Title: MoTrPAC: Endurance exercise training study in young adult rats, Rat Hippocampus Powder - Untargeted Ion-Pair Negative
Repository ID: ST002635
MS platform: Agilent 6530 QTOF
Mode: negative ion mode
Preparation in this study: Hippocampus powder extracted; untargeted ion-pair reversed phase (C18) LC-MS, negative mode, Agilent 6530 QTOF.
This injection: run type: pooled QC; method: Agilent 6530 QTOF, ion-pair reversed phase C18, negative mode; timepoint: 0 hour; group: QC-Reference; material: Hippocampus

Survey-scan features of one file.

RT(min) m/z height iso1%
2.46 1037.931 3.2e4 32
2.46 1079.941 5.8e3 -
2.46 1051.946 5.7e3 -
2.46 1062.019 2.4e3 -
2.57 638.974 2.3e3 -
2.79 982.003 2.5e3 -
3.26 158.939 4.8e3 -
3.69 146.046 6.5e3 10
3.69 245.971 5.1e3 18
4.01 158.939 4.6e3 -
4.34 266.946 2.3e3 -
4.70 116.929 4.8e3 -
4.89 158.939 6.5e3 -
5.49 648.200 2.4e3 -
5.67 648.199 1.1e4 26
5.88 130.945 3.1e3 -
5.90 102.976 3.8e3 -
5.97 197.808 3.6e3 -
5.98 242.034 3.0e3 -
5.98 194.946 2.6e3 -
6.02 134.895 1.8e4 13
6.27 955.972 8.8e4 20
6.27 980.016 5.4e4 21
6.38 1010.027 6.8e3 26
6.57 89.025 2.7e3 -
6.62 203.083 2.6e3 -
6.73 116.929 5.7e3 16
6.80 475.111 8.7e3 -
6.80 557.114 7.1e3 22
6.80 431.085 6.9e3 21
6.80 481.128 6.0e3 -
6.80 229.070 5.3e3 -
6.80 601.139 5.1e3 23
6.80 437.102 4.4e3 -
6.80 493.084 4.2e3 -
6.80 515.066 4.1e3 -
6.80 513.087 3.9e3 -
6.80 619.113 3.8e3 -
6.80 389.037 3.8e3 -
6.80 563.130 3.3e3 -
